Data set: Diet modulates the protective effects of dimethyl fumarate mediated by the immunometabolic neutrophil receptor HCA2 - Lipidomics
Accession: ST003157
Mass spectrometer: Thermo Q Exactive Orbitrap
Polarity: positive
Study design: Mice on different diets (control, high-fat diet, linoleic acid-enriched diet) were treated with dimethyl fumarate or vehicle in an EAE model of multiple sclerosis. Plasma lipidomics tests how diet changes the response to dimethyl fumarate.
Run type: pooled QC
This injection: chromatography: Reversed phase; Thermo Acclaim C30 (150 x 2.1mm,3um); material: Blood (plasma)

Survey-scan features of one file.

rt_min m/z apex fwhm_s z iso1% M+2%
15.15 891.6583 1.8e5 16 - - -
15.15 1217.5799 1.4e5 17 1 55 -
15.15 1095.6184 1.4e5 14 1 62 -
15.15 825.6220 1.3e5 12 1 50 -
15.15 601.5159 1.2e5 11 - - -
15.15 959.6415 1.2e5 14 1 73 -
15.15 1003.5834 1.1e5 17 1 47 39
15.15 800.5542 1.1e5 12 1 58 -
15.15 1139.5601 9.6e4 9 - - -
15.15 948.5884 8.7e4 17 - - -
15.18 804.5874 6.5e5 11 1 56 -
15.18 962.5443 1.8e5 11 1 39 -
15.18 670.6353 1.7e5 11 - - -
15.18 1027.6277 1.4e5 12 1 73 -
15.18 787.7304 1.3e5 16 - - -
15.18 1163.6046 1.2e5 21 1 60 -
15.18 750.5761 1.1e5 11 1 47 -
15.18 1071.5721 9.8e4 13 1 54 41
15.21 800.6531 2.6e6 20 1 55 13
15.25 668.5957 8.1e5 11 1 46 12
15.25 839.7011 3.4e5 19 1 52 19
15.25 628.6031 3.3e5 11 1 42 -
15.25 646.6136 1.8e5 9 1 47 -
15.25 1619.3261 1.6e5 7 1 72 60
15.27 792.6716 3.3e6 10 1 54 15
15.27 810.6831 2.4e6 8 1 59 17
15.27 630.6188 1.7e6 10 1 43 12
15.27 892.6816 4.7e5 18 1 51 20
15.27 900.6523 2.5e5 12 1 65 21
15.27 612.6083 2.5e5 10 1 37 -
15.27 1036.6269 1.6e5 12 1 68 -
15.27 890.6229 1.3e5 15 - - -
15.27 1643.3456 1.2e5 7 1 68 81
15.27 785.6218 1.0e5 17 - - -
15.27 836.6175 1.0e5 34 1 47 -
15.27 648.6288 1.0e5 10 1 40 -
15.27 1104.6152 1.0e5 8 - - -
15.27 917.6378 8.6e4 6 - - -
15.30 1368.3855 2.9e5 9 1 109 -
15.33 685.5381 4.1e5 11 1 48 16
15.33 1195.8428 1.0e5 8 1 61 -
15.35 680.5837 2.5e5 13 1 40 -
15.37 996.7440 2.1e5 12 1 71 23
15.42 473.3995 1.1e5 12 1 42 -
15.45 758.6077 1.1e6 11 1 47 12
15.45 529.4624 8.2e5 10 1 35 8
15.45 671.5234 6.3e5 9 1 42 11
15.45 666.5680 3.5e5 9 1 45 -
15.45 617.5879 3.4e5 12 1 45 11
15.45 780.5899 3.0e5 11 1 49 -
15.45 806.6122 2.7e5 9 1 55 -
15.45 569.4548 2.5e5 9 1 44 10
15.45 802.5724 2.2e5 11 1 45 -
15.45 545.4574 1.5e5 9 - - -
15.45 546.4628 9.6e4 9 1 27 -
15.45 694.5985 9.4e4 9 1 56 -
15.45 938.5474 8.6e4 11 1 51 -
15.47 766.6572 2.0e6 9 1 48 14
15.47 784.6682 1.7e6 9 1 50 14
15.47 604.6037 8.3e5 9 1 47 11
15.47 970.7281 3.8e5 10 1 70 25
15.47 642.5812 1.9e5 9 1 45 -
15.47 874.6351 1.5e5 9 1 53 -
15.47 586.5931 1.2e5 11 1 46 -
15.47 1010.6129 1.1e5 9 1 60 -
15.47 870.5594 1.0e5 11 1 42 -
15.50 654.6410 1.5e5 10 1 49 -
15.52 838.6788 5.1e5 14 1 39 -
15.52 888.6473 9.8e4 14 1 60 -
15.55 906.2617 1.1e6 10 1 89 78
15.55 866.6649 8.0e5 16 1 57 -
15.55 868.6804 5.4e5 22 1 52 16
15.55 695.5598 1.4e5 10 1 46 -
15.58 837.6802 5.9e5 15 - - -
15.58 1040.6351 1.1e5 15 1 54 24
15.58 1175.6065 8.7e4 15 - - -
15.61 815.6975 2.8e6 17 1 39 9
15.61 850.6697 4.0e5 20 1 58 -
15.61 647.5203 2.1e5 11 1 46 13
15.61 905.6676 1.8e5 17 1 46 15
15.61 642.5670 1.1e5 9 1 42 -
15.64 827.6710 2.0e5 12 1 22 -
15.66 647.4607 4.1e6 11 1 46 11
15.66 685.4364 1.8e5 175 1 54 15
15.66 813.6238 1.2e5 22 - - -
15.68 935.7336 1.6e5 12 1 62 29
15.70 1498.9399 1.4e5 9 1 95 41
15.70 750.4097 8.9e4 11 - - -
15.76 688.6239 5.5e5 14 1 51 12
15.76 666.6418 3.5e5 12 1 53 13
15.79 593.6001 2.6e5 9 1 40 -
15.79 808.6243 2.2e5 20 - - -
15.79 972.7458 2.0e5 9 1 59 22
15.79 615.5820 1.5e5 11 1 39 -
15.79 811.6678 1.1e5 16 1 47 -
15.79 946.7300 8.7e4 9 1 58 28
15.81 842.6661 1.1e6 16 1 53 15
15.81 827.7041 1.1e6 15 1 53 16
15.81 789.6865 4.8e5 15 1 46 12
15.81 832.6666 3.9e5 9 1 54 -
